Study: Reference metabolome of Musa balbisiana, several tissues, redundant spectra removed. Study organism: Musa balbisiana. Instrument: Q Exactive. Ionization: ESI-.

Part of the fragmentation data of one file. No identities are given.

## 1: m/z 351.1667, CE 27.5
(99.0440,3), (59.0126,100)

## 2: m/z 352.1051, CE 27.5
(352.1046,100), (339.0521,16), (265.0729,16), (214.0505,19),
(202.0512,15), (191.0558,87), (185.0087,30), (173.0451,88),
(172.0400,19), (160.0398,91), (147.0321,61), (146.0242,72),
(144.0449,19), (135.0444,26), (101.0235,25), (99.0078,16),
(93.0336,32), (85.0284,15), (73.0284,38), (71.0127,37),
(69.0334,45), (59.0127,86)

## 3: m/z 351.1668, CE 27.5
(191.0556,4), (173.0452,9), (135.0446,2), (133.0285,2),
(93.0335,3), (59.0126,100)

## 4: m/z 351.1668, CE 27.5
(173.0450,4), (59.0126,100)

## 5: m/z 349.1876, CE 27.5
(349.1875,100), (305.0827,2), (229.1450,2), (188.1368,3),
(187.1337,55), (183.1388,2), (171.1385,2), (169.1230,6),
(141.1279,28), (119.0342,6), (113.0236,7), (101.0235,13),
(99.0443,2), (95.0129,2), (89.0234,14), (87.0078,2),
(85.0284,5), (72.9920,2), (71.0127,20), (69.0334,4),
(59.0127,31), (58.0049,1)

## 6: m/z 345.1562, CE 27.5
(345.1561,100), (184.1058,2), (183.1024,35), (179.0558,1),
(166.0951,3), (165.0916,55), (137.0966,8), (122.1046,2),
(121.1015,34), (119.0342,12), (113.0236,10), (101.0234,18),
(95.0128,1), (89.0234,23), (85.0283,6), (83.0128,2),
(75.0076,1), (72.9921,3), (71.0127,30), (69.0333,2),
(59.0126,47), (58.0048,3)

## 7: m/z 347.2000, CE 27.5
(329.1405,10), (312.2284,12), (311.2233,100), (309.2078,21),
(294.2184,12), (293.9473,9), (293.2125,90), (249.1108,15),
(223.8357,8), (211.1343,14), (193.1232,14), (171.1018,37),
(111.0804,7), (101.0233,12), (64.0216,7), (59.0127,77),
(57.8984,8)

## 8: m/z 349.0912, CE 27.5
(349.0922,60), (314.1201,5), (313.1146,100), (286.2806,3),
(201.8079,3), (179.0561,21), (161.0453,4), (151.0599,5),
(143.0342,4), (131.0343,5), (119.0343,9), (113.0237,8),
(101.0235,25), (96.9681,5), (89.0234,24), (87.0078,3),
(85.0285,4), (78.9580,3), (73.0282,4), (72.9921,4),
(71.0127,20), (59.0126,27)

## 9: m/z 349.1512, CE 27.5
(59.0126,100)

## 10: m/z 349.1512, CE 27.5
(185.0090,3), (69.0335,5), (59.0127,100)

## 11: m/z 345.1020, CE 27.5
(345.1020,100), (257.0858,15), (239.0750,6), (197.0646,5),
(191.0555,4), (184.0250,3), (179.1073,13), (173.0450,5),
(169.0012,2), (165.0917,3), (162.1000,5), (161.0967,74),
(149.0967,15), (143.0861,6), (120.9957,28), (119.0488,3),
(101.0055,2), (93.0336,3), (89.0234,4), (87.0078,7),
(71.0126,3), (59.0126,27)

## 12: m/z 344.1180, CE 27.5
(344.1177,66), (257.0862,22), (239.0743,5), (197.0638,5),
(179.1073,17), (162.1000,6), (161.0967,100), (149.0966,18),
(145.0650,2), (143.0861,5), (120.0118,11), (59.0127,20)

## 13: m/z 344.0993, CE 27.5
(344.0994,100), (300.1088,19), (180.0656,3), (165.0381,3),
(164.0348,73), (138.0554,31), (136.0396,5), (122.0603,7),
(120.0447,19), (119.0343,9), (113.0235,11), (108.0445,4),
(101.0234,16), (99.0075,2), (95.0127,3), (92.0495,6),
(89.0234,23), (85.0285,7), (72.9919,4), (71.0127,26),
(59.0126,40), (58.0048,3)

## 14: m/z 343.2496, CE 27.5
(343.2494,100), (312.9988,1), (307.1929,2), (293.2130,3),
(290.1844,2), (289.1817,13), (243.1601,2), (225.1499,7),
(211.1338,1), (201.1132,1), (193.1230,5), (172.1051,2),
(171.1022,49), (139.1120,2), (137.0964,2), (127.1116,2),
(125.0965,2), (121.1015,6), (99.0805,3), (59.0126,4)

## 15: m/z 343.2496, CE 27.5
(343.2496,100), (328.0243,2), (307.1929,4), (297.9766,2),
(293.2135,2), (290.1852,4), (289.1816,27), (243.1613,2),
(225.1500,7), (201.1126,2), (193.1236,5), (172.1057,2),
(171.1022,44), (139.1122,2), (137.0964,2), (127.1123,2),
(125.0965,2), (121.1016,5), (121.0286,2), (109.0650,2),
(99.0807,3), (59.0127,7)

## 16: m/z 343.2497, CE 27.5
(343.2495,100), (293.2143,2), (243.1604,8), (226.1528,2),
(225.1496,24), (211.1336,4), (201.1131,1), (197.1540,1),
(194.1278,1), (193.1231,17), (175.1123,1), (171.1021,7),
(165.1279,1), (149.1327,1), (137.0966,1), (125.0964,3),
(121.1014,1), (99.0805,9), (97.0649,1), (83.0492,1),
(69.0334,2), (59.0127,2)

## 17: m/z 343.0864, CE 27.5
(343.0858,88), (269.0857,16), (257.0851,11), (221.1182,10),
(203.1075,13), (191.1075,8), (185.0090,17), (179.1076,20),
(161.0968,32), (149.0965,14), (145.0322,11), (141.0551,9),
(118.9797,6), (117.9722,100), (109.0650,28), (99.0077,8),
(95.0494,9), (87.0076,12), (74.9898,6), (73.9820,28),
(69.0334,31), (59.0127,62)

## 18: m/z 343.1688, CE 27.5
(328.0228,31), (325.2216,12), (312.9997,43), (308.1984,14),
(307.1915,73), (297.9759,35), (269.9818,22), (208.0239,15),
(201.0260,18), (121.0287,30), (113.0220,12), (59.0126,100)

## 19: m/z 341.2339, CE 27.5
(341.2337,100), (291.1971,1), (253.1443,1), (243.1603,8),
(226.1539,2), (225.1496,22), (221.1176,1), (211.1341,3),
(194.1265,1), (193.1233,15), (175.1123,1), (172.1055,1),
(171.1022,16), (137.0965,1), (125.0962,1), (99.0443,1),
(97.0648,11), (97.0285,1), (84.0206,4), (83.0492,1),
(69.0334,2), (59.0124,1)

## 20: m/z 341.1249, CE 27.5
(299.1142,7), (281.1035,17), (179.0556,7), (179.0342,4),
(161.0449,5), (161.0242,6), (143.0342,4), (135.0446,3),
(131.0347,3), (119.0494,41), (119.0348,9), (113.0236,26),
(101.0235,36), (99.0079,3), (95.0128,4), (89.0234,28),
(87.0079,3), (85.0284,12), (83.0128,11), (73.0284,32),
(71.0127,60), (59.0126,100)

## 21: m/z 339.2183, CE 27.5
(339.2153,12), (321.2065,9), (289.1818,6), (268.1320,17),
(253.1412,8), (252.1369,61), (199.1337,16), (183.0120,19),
(167.1074,13), (139.0758,77), (127.0757,100), (125.0965,96),
(125.0598,7), (111.0805,6), (109.0648,9), (99.0805,17),
(97.0650,12), (85.0284,7), (84.0206,6), (72.0206,17),
(71.0127,30), (59.0127,22)

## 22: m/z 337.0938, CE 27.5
(337.0935,9), (191.0558,40), (173.0453,7), (164.0426,5),
(163.0396,100), (155.0343,2), (119.0495,46), (111.0445,2),
(93.0337,2), (85.0284,3), (59.0127,2)

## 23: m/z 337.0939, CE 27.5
(337.0928,7), (191.0558,14), (174.0486,4), (173.0450,100),
(163.0396,16), (155.0346,4), (137.0238,3), (119.0494,16),
(111.0443,4), (93.0335,20), (85.0286,2), (67.0178,3),
(59.0126,17)

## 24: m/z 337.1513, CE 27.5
(305.1251,6), (277.1298,18), (215.0919,4), (191.0559,10),
(187.0974,11), (173.0455,5), (161.0814,51), (161.0451,28),
(159.0294,6), (113.0236,21), (101.0235,30), (99.0443,5),
(99.0078,8), (95.0129,4), (89.0234,9), (87.0078,10),
(85.9999,4), (85.0284,23), (83.0128,6), (73.0284,16),
(71.0127,100), (59.0127,29)

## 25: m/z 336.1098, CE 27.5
(246.1145,14), (228.1031,8), (221.0324,11), (195.0535,8),
(194.0457,31), (177.0420,7), (176.0349,22), (167.0585,12),
(166.0505,38), (152.0348,32), (150.0317,13), (149.0478,43),
(148.0398,100), (137.0238,76), (134.0367,39), (130.0137,7),
(122.0368,7), (109.0287,18), (108.0208,15), (88.0028,7),
(72.9920,6), (59.0126,7)

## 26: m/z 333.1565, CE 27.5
(255.1245,3), (59.0127,100)

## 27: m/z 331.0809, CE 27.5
(331.0821,100), (221.0672,18), (219.7860,10), (179.0557,37),
(169.0140,19), (168.0060,10), (159.0292,25), (151.0029,23),
(125.0237,35), (119.0341,20), (101.0234,13), (99.0079,17),
(89.0234,42), (87.9033,8), (85.0284,18), (72.9742,12),
(71.0130,23), (59.0125,31), (58.0851,8), (57.0696,8),
(57.0439,8)

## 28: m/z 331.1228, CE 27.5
(331.1225,100), (244.1092,1), (243.1061,25), (210.1222,1),
(209.1181,22), (165.1278,1), (147.1171,6), (120.9957,45),
(102.9848,5), (101.0234,1), (97.0649,1), (96.9587,3),
(93.0334,1), (87.0077,16), (85.0283,1), (71.0127,2),
(59.0127,3)

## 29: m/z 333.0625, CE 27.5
(333.0617,6), (185.0089,42), (147.0444,4), (141.0186,6),
(99.0078,27), (97.0285,20), (96.9593,2), (95.0128,3),
(72.9920,3), (71.0126,3), (70.0368,2), (69.0334,100),
(59.0126,3), (55.0177,3)

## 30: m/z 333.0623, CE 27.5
(333.0634,4), (186.0128,2), (185.0089,50), (147.0447,3),
(141.0188,6), (99.0078,26), (97.0285,20), (96.9592,2),
(95.0130,2), (85.0285,2), (79.0179,3), (71.0128,3),
(70.0367,2), (69.0334,100), (59.0126,3), (55.0177,4)
